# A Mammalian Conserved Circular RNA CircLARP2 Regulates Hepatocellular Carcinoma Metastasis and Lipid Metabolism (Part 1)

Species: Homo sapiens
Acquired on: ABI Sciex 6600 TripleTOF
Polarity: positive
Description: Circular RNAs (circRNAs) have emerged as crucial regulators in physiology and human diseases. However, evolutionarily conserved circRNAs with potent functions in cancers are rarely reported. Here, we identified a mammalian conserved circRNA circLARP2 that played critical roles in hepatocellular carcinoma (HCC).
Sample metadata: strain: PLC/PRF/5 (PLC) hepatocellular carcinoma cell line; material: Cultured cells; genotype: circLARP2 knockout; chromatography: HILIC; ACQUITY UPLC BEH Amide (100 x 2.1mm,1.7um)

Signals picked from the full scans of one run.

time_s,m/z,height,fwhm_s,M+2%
483,911.940,4.4e3,4,-
483,220.083,4.1e3,7,-
483,760.551,3.2e3,9,-
483,293.096,3.1e3,11,-
483,556.132,3.0e3,6,-
483,311.120,2.9e3,7,-
483,727.140,2.8e3,3,-
483,291.156,2.7e3,3,-
483,204.150,2.4e3,10,-
483,308.089,2.4e3,18,-
484,180.088,1.9e4,4,-
484,339.106,9.8e3,11,-
484,344.056,6.9e3,4,-
484,243.074,6.2e3,7,-
484,250.092,6.0e3,30,-
484,220.080,5.8e3,17,-
484,685.177,4.9e3,4,-
484,286.055,4.4e3,3,-
484,988.388,3.9e3,3,-
484,70.064,3.3e3,13,-
484,760.677,3.3e3,12,-
484,363.105,3.2e3,17,-
484,587.220,2.6e3,3,-
484,370.069,2.6e3,12,-
484,146.026,2.5e3,27,-
484,421.110,2.1e4,7,-
484,188.116,8.2e3,4,-
484,304.065,6.1e3,4,-
484,425.108,6.0e3,6,-
484,335.061,4.4e3,10,-
484,437.149,4.4e3,3,-
484,529.981,3.4e3,7,-
484,426.005,3.2e3,9,-
484,868.361,3.0e3,3,-
484,241.029,3.0e3,27,-
484,760.430,2.8e3,13,-
485,322.074,1.8e4,4,-
485,250.037,5.3e3,13,-
485,400.144,5.2e3,24,-
485,601.328,3.9e3,9,-
485,624.076,3.4e3,3,-
485,329.140,3.3e3,9,-
485,445.080,3.2e3,7,-
485,382.097,2.9e3,7,-
485,310.110,2.8e3,9,-
485,298.093,2.8e3,7,-
485,869.201,2.7e3,13,-
486,646.166,1.9e4,4,-
486,338.075,1.8e4,6,-
486,298.051,7.2e3,10,-
486,333.057,4.1e3,4,-
486,628.155,4.1e3,4,-
486,280.139,3.6e3,7,-
486,869.063,3.6e3,15,-
486,158.092,3.4e3,11,-
486,584.131,3.3e3,3,-
486,134.026,3.0e3,24,-
486,407.093,2.9e3,8,-
486,112.050,2.8e3,10,-
486,256.929,2.7e3,9,-
486,676.163,2.6e3,10,-
486,370.075,2.5e3,9,-
486,400.055,2.3e3,5,-
487,130.086,1.7e4,23,-
487,179.128,5.9e3,7,-
487,406.142,5.1e3,8,-
487,1035.416,3.9e3,3,-
487,342.851,3.9e3,3,-
487,409.108,3.9e3,10,-
487,760.564,2.7e3,13,-
487,246.099,2.4e3,7,-
487,392.128,2.1e4,4,-
487,234.127,7.3e3,6,-
487,444.030,7.2e3,9,-
487,306.213,4.2e3,6,-
487,393.126,3.2e3,5,-
488,147.113,1.4e4,28,-
488,501.997,1.2e4,5,-
488,240.169,9.3e3,5,-
488,506.955,8.8e3,4,-
488,351.240,6.2e3,4,-
488,485.973,6.1e3,5,-
488,343.229,4.5e3,3,-
488,233.635,4.2e3,3,-
488,631.074,4.0e3,4,-
488,407.145,2.6e3,4,-
488,474.051,2.4e3,4,-
489,378.116,6.1e3,4,-
489,241.893,5.3e3,4,-
489,224.077,3.6e3,18,-
489,157.078,2.5e3,3,-
489,185.128,1.9e4,5,-
489,372.543,9.1e3,3,-
489,604.024,6.4e3,4,-
489,260.196,5.5e3,12,-
489,170.090,4.1e3,9,-
490,744.079,2.1e4,3,11
490,622.033,4.4e3,4,-
490,354.123,4.3e3,3,-
490,292.977,3.4e3,5,-
490,342.011,2.9e3,4,-
491,556.135,8.4e3,6,-
491,870.294,4.9e3,3,-
491,484.110,1.1e4,6,-
491,635.134,6.8e3,6,-
491,819.207,3.8e3,2,-
491,82.913,2.8e3,5,-
492,353.124,1.9e4,5,-
492,234.084,1.0e4,6,-
492,483.988,7.7e3,6,-
493,353.120,1.8e4,4,-
493,234.088,1.3e4,3,-
493,796.224,6.5e3,6,-
493,258.113,4.1e3,4,-
493,892.278,2.7e3,5,-
493,304.032,4.1e3,12,-
494,537.095,7.9e3,3,-
494,296.115,4.0e3,6,-
494,465.111,3.3e3,7,-
494,422.033,3.1e3,8,-
494,610.155,2.6e3,7,-
495,486.308,4.7e3,3,-
495,105.112,3.7e3,5,-
495,330.173,3.1e3,7,-
495,755.249,2.9e3,14,-
495,648.178,2.8e3,4,-
495,573.181,2.4e3,9,-
495,440.285,2.3e3,5,-
496,390.126,7.7e3,5,-
496,243.071,5.7e3,7,-
496,62.962,2.5e3,12,-
497,487.097,6.7e3,3,-
497,185.505,2.9e3,8,-
497,184.702,2.4e3,4,-
497,733.268,9.3e3,9,-
497,742.194,7.7e3,3,-
497,426.138,5.3e3,6,-
497,284.054,3.7e3,7,-
497,228.081,3.6e3,7,-
497,916.325,3.5e3,4,-
497,184.656,2.6e3,13,-
498,203.149,8.8e3,3,-
498,264.040,6.8e3,14,-
498,417.863,5.2e3,3,-
498,184.734,5.1e3,14,-
498,592.160,3.8e3,7,-
498,831.246,3.4e3,4,-
498,241.033,3.3e3,9,-
498,978.341,2.8e3,3,-
498,372.194,2.6e3,4,-
498,486.312,2.5e3,5,-
498,572.182,1.6e4,16,-
498,222.028,1.0e4,19,-
498,184.708,9.9e3,3,-
498,71.071,5.8e3,5,-
498,386.211,4.6e3,5,-
498,282.037,2.9e3,5,-
498,184.807,2.5e3,7,-
499,166.062,1.9e4,14,-
499,366.003,1.6e4,8,-
499,80.973,8.2e3,16,-
499,552.215,4.8e3,8,-
499,466.303,4.2e3,4,-
499,326.010,3.6e3,3,-
499,405.095,2.9e3,10,-
500,298.054,3.5e3,4,-
500,228.078,2.6e3,14,-
501,184.514,2.3e3,8,-
501,485.298,6.9e3,3,-
501,1032.357,5.5e3,2,-
501,466.296,4.2e3,11,-
501,282.042,3.9e3,7,-
502,60.080,4.0e3,7,-
502,1054.329,3.1e3,3,-
502,337.894,3.0e3,8,-
502,485.272,2.8e3,5,-
503,359.188,5.8e3,13,-
503,176.121,3.2e3,10,-
503,592.170,2.5e3,2,-
503,582.202,4.1e3,10,-
503,988.106,2.3e3,4,-
504,205.153,8.7e3,24,-
504,428.106,6.9e3,8,-
504,552.200,5.5e3,4,-
504,110.073,4.3e3,4,-
504,364.202,4.1e3,3,-
504,134.027,4.0e3,4,-
504,304.027,3.8e3,5,-
504,296.111,3.2e3,5,-
504,87.100,2.9e3,16,-
504,147.111,1.2e4,3,-
504,146.980,8.9e3,13,-
504,727.392,5.4e3,2,-
504,243.074,3.1e3,9,-
504,206.151,1.0e4,3,-
504,405.003,4.0e3,5,-
505,993.300,1.1e4,3,-
505,322.992,4.4e3,6,-
505,823.758,3.1e3,3,-
505,988.511,4.6e3,2,-
